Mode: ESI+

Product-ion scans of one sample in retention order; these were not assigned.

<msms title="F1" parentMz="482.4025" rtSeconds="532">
<MZ>225.0545 226.9507 239.1501 274.8804 283.1792 283.2063 285.0099 288.9196 290.8715 291.8943 315.2708 335.0298 346.8900 363.8336 366.9453 376.8005 387.9882 397.0305 412.3629 421.9018 436.0421 465.3753</MZ>
<height>33 72 24 11 100 11 12 22 19 14 12 12 12 12 18 14 15 15 13 13 14 19</height>
</msms>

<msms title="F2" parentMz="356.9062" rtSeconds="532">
<MZ>205.2020 206.2010 220.9351 220.9606 220.9778 221.0552 223.1152 225.0519 225.0699 228.1509 247.2451 250.8640 258.9905 283.1728 288.9228 288.9399 293.2899 298.0252 315.0099 315.2219 338.3414 339.3474</MZ>
<height>9 11 100 20 10 9 11 12 10 12 10 10 10 10 42 16 11 10 12 10 9 10</height>
</msms>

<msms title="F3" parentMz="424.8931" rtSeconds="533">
<MZ>195.1181 203.0696 203.0826 205.0708 220.9334 220.9493 226.9409 226.9640 239.1506 239.1704 245.1182 245.1578 245.1725 246.1319 263.1375 263.1418 288.9238 289.9252 293.9179 355.0020 356.9186 409.3136</MZ>
<height>6 14 5 5 16 6 12 4 31 6 100 5 5 6 6 5 43 5 5 5 5 5</height>
</msms>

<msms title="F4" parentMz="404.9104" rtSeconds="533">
<MZ>197.1084 200.9529 200.9873 204.9170 208.9158 213.0918 222.9003 226.9494 267.0714 267.9203 299.6951 303.8541 308.9291 319.8975 320.0027 337.0558 339.0349 340.0443 360.3222 379.0175 379.0503 393.9405</MZ>
<height>17 100 19 21 18 19 17 20 18 55 20 21 20 19 18 21 32 18 55 21 19 18</height>
</msms>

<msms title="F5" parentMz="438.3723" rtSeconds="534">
<MZ>216.9188 223.1106 226.9409 226.9594 232.9072 232.9366 236.9819 239.1469 241.8898 247.9026 277.9192 287.0137 288.9220 300.8968 301.9359 302.8828 302.9300 305.1363 322.8975 324.2271 326.0157 330.8856</MZ>
<height>8 8 15 11 38 7 7 100 7 8 8 8 12 28 8 9 8 8 9 8 8 12</height>
</msms>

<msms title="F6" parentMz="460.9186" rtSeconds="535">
<MZ>198.9557 208.0957 216.9236 226.9530 226.9839 244.9445 245.1122 246.9443 247.0381 256.9743 280.9695 299.8461 310.9531 320.9552 324.9745 326.9021 327.0183 327.1278 331.9966 363.2266 379.0384 401.8952</MZ>
<height>100 19 23 56 30 15 20 15 14 23 15 15 16 20 17 17 24 17 14 15 19 16</height>
</msms>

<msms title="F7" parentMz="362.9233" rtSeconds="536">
<MZ>203.1284 204.9630 217.0316 224.9404 225.0490 226.9517 226.9755 227.9142 228.9632 238.8922 245.1170 259.0743 263.1955 272.2271 293.9562 294.1557 295.2595 298.2076 323.9543 327.0558 336.8957 339.0204</MZ>
<height>6 6 6 13 13 100 12 11 6 7 6 6 7 6 7 6 7 6 6 7 6 8</height>
</msms>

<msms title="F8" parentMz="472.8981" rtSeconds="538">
<MZ>197.2224 200.9510 201.8672 222.8638 225.0576 226.9546 235.1356 236.8782 250.9125 251.0580 265.1062 268.9636 288.9235 294.9226 336.9270 343.2104 352.9348 385.8970 396.8902 404.9142 411.0056 471.3253</MZ>
<height>7 100 7 7 11 41 10 8 9 7 10 8 11 18 20 7 9 7 8 10 7 10</height>
</msms>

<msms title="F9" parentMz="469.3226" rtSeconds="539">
<MZ>200.9513 225.0516 226.9480 228.9377 245.1185 246.1123 246.1215 250.8984 257.1437 262.9109 276.9290 277.9319 283.1768 284.1773 288.9091 294.9196 330.9124 345.0392 356.9609 359.9926 413.2731 469.3194</MZ>
<height>42 19 79 13 16 16 29 13 15 18 19 14 100 21 15 31 13 24 19 13 21 87</height>
</msms>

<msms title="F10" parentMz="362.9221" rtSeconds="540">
<MZ>197.0741 200.9960 207.9015 217.0225 225.0424 225.0543 226.9522 226.9713 227.0078 231.1225 259.0768 282.9178 294.8755 295.0201 301.8827 304.9931 312.0959 317.1701 328.1336 331.0851 333.3311 343.2246</MZ>
<height>12 8 10 9 29 23 100 28 17 8 8 10 8 9 9 16 10 17 9 9 9 11</height>
</msms>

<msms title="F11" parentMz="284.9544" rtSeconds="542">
<MZ>196.8141 196.9237 201.0546 208.0935 220.1753 220.9642 221.1304 222.0920 223.1312 225.0607 225.0745 227.9105 228.0654 231.0829 233.0605 238.0813 240.2594 242.8980 245.1194 245.9782 246.7976 247.1488</MZ>
<height>45 100 100 72 97 69 69 72 31 86 38 41 76 62 83 97 100 59 83 90 38 93</height>
</msms>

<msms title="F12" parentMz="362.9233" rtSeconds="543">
<MZ>197.8937 197.9845 198.0229 201.8607 203.1765 204.0874 205.0836 206.8499 208.8959 215.9189 225.0527 226.0537 226.9548 237.9160 246.8673 250.8688 263.9037 266.8914 290.9438 294.8750 332.9679 351.9089</MZ>
<height>12 22 10 13 10 12 10 9 11 10 53 38 100 10 11 12 10 11 11 35 11 12</height>
</msms>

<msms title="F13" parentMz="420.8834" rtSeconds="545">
<MZ>199.0561 202.0804 204.9587 216.9216 220.9339 225.0401 225.0906 226.9459 226.9554 239.1452 239.9676 242.9338 244.9349 252.9900 267.9453 278.9000 283.8519 284.9453 284.9918 327.0226 352.8687 365.0523</MZ>
<height>14 12 18 100 31 13 15 66 47 41 12 13 14 12 12 12 25 14 12 12 15 12</height>
</msms>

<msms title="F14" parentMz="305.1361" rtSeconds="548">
<MZ>206.9204 225.0332 234.1250 237.0715 238.9135 241.8708 243.9680 245.0715 245.1153 245.1373 245.1578 246.1205 246.1329 263.0341 263.0688 264.1774 271.2026 276.9732 278.2102 285.2219 286.2983 292.8733</MZ>
<height>7 9 8 9 8 9 7 5 100 12 6 22 13 8 10 6 8 7 7 9 8 8</height>
</msms>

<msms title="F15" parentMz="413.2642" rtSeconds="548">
<MZ>194.9502 205.1998 206.9571 225.0608 226.9500 226.9847 246.8962 248.1775 279.0279 288.9218 301.1450 309.1767 316.9528 328.9938 345.0717 361.2804 375.3340 387.9837 395.3601 411.2526 411.3615 413.2639</MZ>
<height>11 12 17 11 38 13 12 13 12 20 25 12 13 13 37 12 13 22 17 15 15 100</height>
</msms>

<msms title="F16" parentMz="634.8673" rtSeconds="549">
<MZ>225.0530 226.9520 228.9547 236.8798 242.9283 243.9500 294.9412 320.9553 341.1942 352.9522 362.8507 362.9261 371.1641 398.8842 413.2605 430.9092 431.8330 496.8056 498.8994 499.9051 501.9025 564.9856</MZ>
<height>22 100 10 7 9 7 6 6 5 8 6 33 7 7 7 44 6 6 6 6 6 6</height>
</msms>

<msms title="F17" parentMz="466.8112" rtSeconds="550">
<MZ>196.9881 207.8772 210.9180 226.9504 233.0722 245.1164 245.1266 245.1602 262.9286 262.9695 264.0132 265.9519 283.1736 289.2067 330.9066 330.9514 342.9949 350.3112 368.8673 368.9585 407.8647 426.0183</MZ>
<height>11 13 14 25 13 40 36 11 22 12 14 12 100 12 37 13 14 11 11 19 11 11</height>
</msms>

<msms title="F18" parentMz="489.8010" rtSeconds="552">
<MZ>199.9686 200.9509 216.9247 224.9115 226.9498 227.0518 251.8421 283.9694 287.2342 288.9189 292.8576 303.8972 342.9099 354.0129 372.2413 379.7809 387.8571 402.9178 422.8677 439.3922 471.7934 489.7966</MZ>
<height>12 43 52 11 100 20 12 12 12 60 21 16 12 15 12 12 14 12 12 12 27 14</height>
</msms>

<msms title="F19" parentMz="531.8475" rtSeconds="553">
<MZ>200.9512 216.9236 220.9301 225.0531 226.9530 226.9692 258.9651 262.9199 267.1030 316.8002 318.7857 327.0030 336.8041 381.8002 387.9868 397.2197 398.8414 465.2227 471.7920 471.8295 489.8064 515.4188</MZ>
<height>40 27 14 32 100 18 18 22 18 29 35 18 41 20 19 15 17 16 21 33 24 16</height>
</msms>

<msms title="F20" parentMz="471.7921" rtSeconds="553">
<MZ>198.9578 200.9532 208.8804 218.9504 226.9508 226.9814 232.9880 246.9500 252.9194 257.1216 283.1826 284.1872 285.1908 294.9226 314.9257 335.3213 336.9266 366.8914 376.9699 404.9761 413.2709 469.3222</MZ>
<height>33 100 8 8 19 13 9 12 8 9 14 10 9 21 9 8 29 9 10 9 12 19</height>
</msms>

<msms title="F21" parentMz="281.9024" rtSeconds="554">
<MZ>196.9215 199.0648 200.9916 201.0470 202.0521 202.8864 203.0665 203.0902 205.0157 219.0637 220.0867 224.1660 232.9039 247.2643 250.1841 250.1977 251.1836 264.1973 279.0816 279.1097 280.0951 280.1413</MZ>
<height>9 8 8 18 10 9 22 19 12 10 10 9 8 8 28 8 15 11 8 10 100 10</height>
</msms>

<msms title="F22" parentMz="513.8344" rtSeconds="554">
<MZ>198.9537 204.9081 225.0486 226.9509 242.9172 242.9290 242.9821 280.8874 284.7988 284.9430 308.9437 310.1222 312.9876 318.7842 318.8079 318.9017 322.8448 327.1996 362.9223 381.8032 451.8594 471.8002</MZ>
<height>21 25 35 95 28 36 47 22 36 33 25 22 32 34 23 23 21 100 32 29 26 28</height>
</msms>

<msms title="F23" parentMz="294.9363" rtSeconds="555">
<MZ>201.1675 202.0847 203.0543 203.0717 203.1896 203.8687 208.1664 211.2077 212.9890 224.7669 225.0768 226.0570 226.0793 226.1161 226.9512 226.9894 228.9285 235.1662 261.2026 261.9106 264.2695 282.0251</MZ>
<height>15 14 14 14 13 11 11 18 13 16 25 23 14 16 100 16 16 16 13 11 13 11</height>
</msms>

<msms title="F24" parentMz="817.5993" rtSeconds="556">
<MZ>200.9558 211.0972 219.0614 226.9518 226.9662 233.9211 256.9618 257.0747 262.9194 269.9210 272.1008 294.9396 334.9346 430.9085 486.8755 518.4244 566.8975 620.8727 814.6782 815.6586 815.7072 817.6113</MZ>
<height>6 4 4 52 8 4 9 6 6 4 4 6 4 10 4 4 4 4 4 5 6 100</height>
</msms>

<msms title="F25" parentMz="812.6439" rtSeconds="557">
<MZ>197.0819 198.9562 203.1743 205.0431 216.9249 225.0520 226.9528 226.9693 235.0970 237.1154 238.1121 242.9215 263.1290 271.0917 277.1401 288.9240 303.1636 331.1915 498.8943 795.6036 796.6334 812.6517</MZ>
<height>78 16 13 9 13 18 100 13 31 11 10 21 18 9 14 22 9 11 14 18 25 27</height>
</msms>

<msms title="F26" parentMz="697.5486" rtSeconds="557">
<MZ>197.1275 198.9546 200.9497 202.9610 220.9329 220.9504 226.9511 242.9255 251.1928 252.1852 253.1950 254.9783 270.9787 288.9215 294.9416 362.9363 377.3063 377.3265 377.3811 378.3235 424.8916 697.5420</MZ>
<height>11 11 19 16 30 17 100 26 11 29 18 12 12 15 11 12 14 35 11 23 49 64</height>
</msms>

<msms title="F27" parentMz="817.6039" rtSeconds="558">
<MZ>198.9560 200.9512 216.9289 226.9523 226.9698 226.9847 243.9466 257.0737 271.0945 272.0993 284.9453 340.9244 362.9268 408.8754 504.9649 524.8556 540.8957 680.8742 801.5629 802.5936 814.6523 817.6064</MZ>
<height>4 4 5 48 6 5 4 8 7 4 4 4 5 4 4 4 4 6 4 5 8 100</height>
</msms>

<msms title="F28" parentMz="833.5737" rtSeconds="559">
<MZ>198.9556 200.9523 225.0507 226.9522 226.9863 242.9290 304.9680 336.9238 356.9174 361.0213 362.9294 392.8646 398.8369 430.9158 578.8270 615.8682 618.8248 628.8787 698.8566 714.8413 766.7820 833.5836</MZ>
<height>11 19 6 70 6 9 6 6 7 8 6 6 6 6 6 7 6 7 7 6 8 100</height>
</msms>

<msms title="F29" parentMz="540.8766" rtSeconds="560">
<MZ>199.1261 200.9515 225.0521 226.9542 226.9696 250.9222 267.0989 267.9271 270.9827 285.0530 288.9138 294.9419 307.0634 327.2012 336.9273 361.0157 404.8406 404.8991 404.9171 472.8974 497.0539 521.9487</MZ>
<height>10 91 20 100 16 10 10 14 17 12 14 16 12 53 97 15 14 12 22 14 11 11</height>
</msms>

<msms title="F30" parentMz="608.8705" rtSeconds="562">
<MZ>198.9619 200.9525 200.9748 216.9217 226.9516 227.9538 265.0415 268.9486 290.8693 331.0088 336.9244 361.0340 362.9102 378.9103 404.9129 405.9208 426.9541 426.9708 430.9095 430.9245 472.8978 473.9370</MZ>
<height>17 59 16 31 100 19 16 16 15 15 76 28 14 16 52 15 16 18 22 15 42 17</height>
</msms>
